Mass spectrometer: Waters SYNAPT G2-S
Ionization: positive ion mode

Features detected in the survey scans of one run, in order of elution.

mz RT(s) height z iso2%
515.425 680 4.7e2 - -
221.663 680 4.4e2 - -
539.381 682 6.9e2 - -
600.444 682 6.4e2 - -
239.105 682 5.8e2 - -
342.245 682 4.6e2 - -
243.865 682 3.8e2 - -
371.634 686 6.6e2 - -
354.348 686 6.1e2 - -
420.838 686 5.8e2 - -
285.266 686 5.4e2 - -
513.906 686 5.3e2 - -
396.884 686 5.2e2 - -
385.982 686 5.1e2 - -
386.792 686 4.7e2 - -
345.253 686 4.6e2 - -
281.229 686 4.5e2 - -
470.866 688 7.1e2 2 -
323.597 688 5.5e2 - -
312.732 688 5.2e2 - -
271.881 688 4.3e2 - -
600.452 690 6.8e2 - -
372.986 690 6.6e2 - -
414.331 690 4.4e2 - -
372.971 690 4.2e2 - -
268.561 690 3.6e2 - -
536.943 692 6.7e2 - -
273.216 692 6.2e2 - -
333.325 692 5.3e2 - -
127.019 692 4.9e2 - -
266.553 692 4.6e2 - -
150.025 694 6.7e2 - -
143.140 694 6.6e2 - -
351.615 694 6.0e2 - -
415.686 694 5.9e2 - -
385.638 694 4.1e2 - -
323.938 694 4.1e2 - -
132.018 694 3.9e2 - -
282.909 694 3.5e2 - -
128.116 694 3.4e2 - -
255.221 696 4.3e2 - -
352.625 696 3.7e2 - -
299.222 696 3.6e2 - -
366.636 696 3.4e2 - -
301.281 696 3.2e2 - -
380.649 699 5.3e2 - -
117.035 699 4.6e2 - -
320.744 699 4.4e2 - -
337.944 699 3.9e2 - -
381.123 699 3.5e2 - -
328.931 699 3.3e2 - -
351.957 701 7.0e2 3 -
493.389 701 6.3e2 - -
377.293 701 6.0e2 - -
323.932 701 4.6e2 - -
366.304 703 5.7e2 - -
415.006 703 3.8e2 - -
429.100 703 3.8e2 - -
335.257 703 3.7e2 - -
324.272 703 3.5e2 - -
473.391 705 6.4e2 - -
124.022 705 6.1e2 - -
350.100 705 5.2e2 - -
208.655 705 4.3e2 - -
400.330 705 4.2e2 - -
293.620 705 3.9e2 - -
77.005 705 3.8e2 - -
121.030 707 4.8e2 - -
166.108 707 4.6e2 - -
309.247 707 3.9e2 - -
300.212 707 3.2e2 - -
386.294 709 7.1e2 - -
368.228 709 6.1e2 - -
419.825 709 5.6e2 - -
441.349 709 5.2e2 - -
347.169 709 4.1e2 - -
349.270 709 4.1e2 - -
280.771 709 4.0e2 - -
111.090 709 4.0e2 - -
385.286 709 3.9e2 - -
280.221 709 3.5e2 - -
334.252 712 5.6e2 - -
186.179 712 4.0e2 - -
79.984 712 3.9e2 - -
251.696 712 3.9e2 - -
391.220 712 3.5e2 - -
356.283 714 4.5e2 - -
106.978 714 3.9e2 - -
154.979 714 3.4e2 - -
348.263 714 3.2e2 - -
258.189 716 3.2e2 - -
494.324 718 4.6e2 - -
200.636 718 4.3e2 - -
429.289 720 6.6e2 - -
496.338 720 5.8e2 - -
178.055 720 4.9e2 - -
409.332 720 4.7e2 - -
411.264 722 5.5e2 - -
237.048 722 5.0e2 - -
416.019 722 4.2e2 - -
385.303 722 4.2e2 - -
321.136 722 4.2e2 - -
266.548 725 6.5e2 - -
280.897 725 6.5e2 - -
427.827 725 5.7e2 - -
301.588 725 4.8e2 - -
429.331 727 7.2e2 - -
345.332 727 6.8e2 - -
230.175 727 5.1e2 - -
406.231 727 4.2e2 - -
470.298 727 4.1e2 - -
214.998 727 3.5e2 - -
353.095 729 3.8e2 - -
399.318 729 3.7e2 - -
401.343 731 6.3e2 - -
429.690 731 4.3e2 - -
252.020 731 3.9e2 - -
370.278 731 3.5e2 - -
420.331 731 3.5e2 - -
401.671 733 4.7e2 - -
177.071 733 3.8e2 - -
451.873 733 3.6e2 - -
366.210 733 3.5e2 - -
375.737 735 3.8e2 - -
275.039 735 3.8e2 - -
444.041 735 3.6e2 - -
382.201 735 3.4e2 - -
342.262 737 4.3e2 - -
430.030 737 4.2e2 - -
309.250 737 3.9e2 - -
313.028 739 5.9e2 - -
409.232 739 5.1e2 - -
430.357 739 5.0e2 - -
237.732 739 3.4e2 - -
514.918 739 3.2e2 - -
251.031 741 5.5e2 - -
494.414 741 4.7e2 - -
472.374 741 4.5e2 - -
494.329 741 4.5e2 - -
108.994 741 4.0e2 - -
293.040 741 3.3e2 - -
427.259 741 3.2e2 - -
407.813 743 6.9e2 - -
280.895 743 5.9e2 - -
401.680 743 4.1e2 - -
298.139 743 4.0e2 - -
385.285 743 3.8e2 - -
320.742 743 3.8e2 - -
205.084 743 3.7e2 - -
223.041 745 7.0e2 - -
224.722 745 3.4e2 - -
128.116 745 3.2e2 - -
240.164 747 6.7e2 - -
213.092 747 6.4e2 - -
347.169 747 6.3e2 - -
310.805 747 5.4e2 - -
338.082 747 4.4e2 - -
406.301 747 3.9e2 - -
80.982 747 3.8e2 - -
429.102 747 3.8e2 - -
411.048 747 3.6e2 - -
441.343 747 3.6e2 - -
389.205 751 7.0e2 - -
407.216 751 4.7e2 - -
230.668 751 3.9e2 - -
237.053 753 7.1e2 - -
453.309 753 6.3e2 - -
329.600 753 6.1e2 - -
429.289 753 4.6e2 - -
406.804 753 4.6e2 - -
401.672 753 4.5e2 - -
473.392 755 3.9e2 - -
423.066 755 3.4e2 - -
323.169 757 6.5e2 - -
117.035 757 5.9e2 - -
258.190 758 5.8e2 - -
338.086 758 5.0e2 - -
142.036 758 4.7e2 - -
416.026 758 4.3e2 - -
364.773 758 4.0e2 - -
428.325 758 3.6e2 - -
291.207 758 3.2e2 - -
373.320 760 6.0e2 - -
308.154 760 5.9e2 - -
362.357 760 5.6e2 - -
386.986 760 5.6e2 - -
449.345 760 4.4e2 - -
298.707 760 3.7e2 - -
333.322 760 3.5e2 - -
410.051 761 7.3e2 - -
118.000 761 7.2e2 - -
295.241 761 5.7e2 - -
399.316 761 4.5e2 - -
381.125 761 4.2e2 - -
337.610 761 4.0e2 - -
358.291 761 3.5e2 - -
412.083 761 3.5e2 - -
354.215 763 3.3e2 - -
250.073 765 5.7e2 - -
89.005 765 5.7e2 - -
385.300 765 4.3e2 - -
387.813 765 3.8e2 - -
205.083 765 3.2e2 - -
472.894 767 6.2e2 - -
335.256 769 4.4e2 - -
323.933 769 3.6e2 - -
237.052 771 6.5e2 - -
249.179 771 5.1e2 - -
409.232 771 4.0e2 - -
430.352 772 7.3e2 - -
214.196 772 6.1e2 - -
429.336 772 6.0e2 - -
496.343 772 5.8e2 - -
342.264 772 5.3e2 - -
179.115 772 6.1e2 - -
289.284 772 5.4e2 - -
208.655 772 4.5e2 - -
451.869 772 4.3e2 - -
429.284 772 3.6e2 - -
390.208 772 3.5e2 - -
377.286 772 3.5e2 - -
366.193 772 3.2e2 - -
166.107 773 5.6e2 - -
429.106 773 4.5e2 - -
309.589 773 4.0e2 - -
334.266 773 4.0e2 - -
411.262 773 3.4e2 - -
199.186 776 4.1e2 - -
117.035 776 3.9e2 - -
356.275 778 6.9e2 - -
343.253 778 6.0e2 - -
399.311 778 4.0e2 - -
391.221 778 3.8e2 - -
236.670 778 3.6e2 - -
239.015 780 5.8e2 - -
472.376 780 5.0e2 - -
131.050 780 4.9e2 - -
364.773 780 4.7e2 - -
205.029 780 4.2e2 - -
323.258 780 4.0e2 - -
392.309 780 3.7e2 - -
429.064 780 3.6e2 - -
315.256 782 6.5e2 - -
494.412 782 5.3e2 - -
230.670 782 5.0e2 - -
420.838 782 4.3e2 - -
471.867 782 4.0e2 - -
292.218 783 6.7e2 - -
415.690 783 6.7e2 - -
256.956 783 4.6e2 - -
420.247 783 3.7e2 - -
252.201 785 5.1e2 - -
273.216 785 4.8e2 - -
334.757 785 7.3e2 - -
384.786 785 5.9e2 - -
298.706 785 4.3e2 - -
285.266 785 4.2e2 - -
321.137 785 4.0e2 - -
108.994 785 3.8e2 - -
313.737 785 3.6e2 - -
267.766 787 4.8e2 - -
386.252 787 4.2e2 - -
217.661 790 5.4e2 - -
275.040 790 4.3e2 - -
430.038 790 4.3e2 - -
247.670 790 4.2e2 - -
409.251 790 3.5e2 - -
394.995 790 3.5e2 - -
389.208 792 6.2e2 - -
150.026 792 4.8e2 - -
408.834 792 4.8e2 - -
258.212 792 4.5e2 - -
338.085 792 3.5e2 - -
256.677 792 3.3e2 - -
411.096 792 3.2e2 - -
366.210 792 3.2e2 - -
218.645 794 4.7e2 - -
154.979 794 3.4e2 - -
357.290 794 3.3e2 - -
406.305 796 6.1e2 - -
309.588 796 4.4e2 - -
257.878 796 4.4e2 - -
355.769 796 3.5e2 - -
320.225 797 4.8e2 - -
227.658 797 3.4e2 - -
358.295 799 7.1e2 3 -
405.396 799 3.2e2 - -
197.124 800 3.7e2 - -
120.010 800 3.7e2 - -
450.855 802 6.5e2 - -
407.813 802 5.6e2 - -
429.333 802 4.0e2 - -
89.005 803 4.0e2 - -
415.681 803 3.8e2 - -
239.180 803 3.5e2 - -
358.971 805 6.7e2 - -
232.546 805 5.0e2 - -
372.638 805 4.3e2 - -
335.255 805 3.2e2 - -
287.239 807 4.1e2 - -
493.393 807 4.1e2 - -
301.586 809 4.4e2 - -
314.919 810 6.3e2 - -
430.347 810 4.2e2 - -
366.292 810 3.5e2 - -
401.676 811 7.0e2 - -
261.684 811 3.5e2 - -
357.956 811 6.6e2 - -
298.137 811 4.2e2 - -
430.035 811 3.8e2 - -
158.975 811 3.4e2 - -
316.257 811 3.3e2 - -
323.264 811 3.3e2 - -
280.893 811 3.2e2 - -
400.999 812 7.3e2 - -
429.690 812 5.2e2 - -
330.280 812 4.4e2 - -
251.694 812 3.4e2 - -
344.624 812 5.5e2 - -
366.211 812 3.5e2 - -
320.156 815 5.9e2 - -
300.577 815 5.4e2 - -
312.233 815 4.6e2 - -
178.057 815 3.6e2 - -
473.391 815 3.5e2 - -
366.302 815 3.2e2 - -
258.213 817 5.8e2 - -
320.227 817 4.6e2 - -
432.247 817 3.5e2 - -
397.254 817 3.4e2 - -
357.960 819 6.8e2 - -
344.267 819 4.5e2 - -
224.725 819 3.6e2 - -
80.981 819 3.3e2 - -
272.558 821 5.3e2 - -
338.076 821 5.3e2 - -
386.292 821 4.5e2 - -
411.096 821 3.8e2 - -
377.797 821 3.6e2 - -
132.017 822 5.7e2 - -
407.216 822 4.8e2 - -
406.804 822 3.9e2 - -
411.266 822 3.9e2 - -
353.094 822 3.8e2 - -
427.258 822 3.2e2 - -
237.857 822 3.2e2 - -
286.906 824 7.0e2 - -
429.104 824 5.6e2 - -
338.281 824 3.8e2 - -
387.664 825 6.0e2 - -
136.012 825 5.8e2 - -
347.169 825 5.3e2 - -
368.170 825 3.9e2 - -
406.232 825 3.6e2 - -
177.071 825 3.4e2 - -
280.896 825 5.4e2 - -
515.429 825 5.1e2 - -
330.277 825 4.2e2 - -
294.571 825 3.5e2 - -
411.045 825 3.3e2 - -
239.105 828 5.2e2 - -
298.141 828 4.8e2 - -
343.212 828 4.4e2 - -
399.314 828 3.4e2 - -
410.051 830 6.3e2 - -
220.009 830 3.3e2 - -
411.080 832 5.1e2 - -
295.242 832 4.7e2 - -
416.023 832 4.1e2 - -
387.315 834 7.2e2 - -
469.295 834 6.7e2 - -
240.166 834 5.3e2 - -
450.349 834 3.7e2 - -
249.179 834 3.2e2 - -
286.904 838 7.1e2 - -
314.919 838 6.2e2 - -
493.911 838 5.1e2 - -
348.181 838 3.9e2 - -
97.010 838 3.4e2 - -
394.073 838 3.2e2 - -
338.083 838 6.2e2 - -
430.352 838 5.8e2 - -
218.644 838 5.5e2 - -
111.025 838 4.1e2 - -
451.362 838 3.3e2 - -
192.070 838 3.3e2 - -
329.266 838 7.2e2 - -
386.655 838 6.1e2 3 -
142.036 838 4.9e2 - -
275.038 838 3.9e2 - -
334.266 838 3.7e2 - -
657.127 841 5.1e2 - -
411.094 843 6.1e2 - -
358.972 843 5.7e2 - -
161.059 843 4.9e2 - -
407.219 843 3.6e2 - -
162.044 843 3.6e2 - -
261.685 843 3.4e2 - -
386.294 845 4.6e2 - -
120.009 845 4.2e2 - -
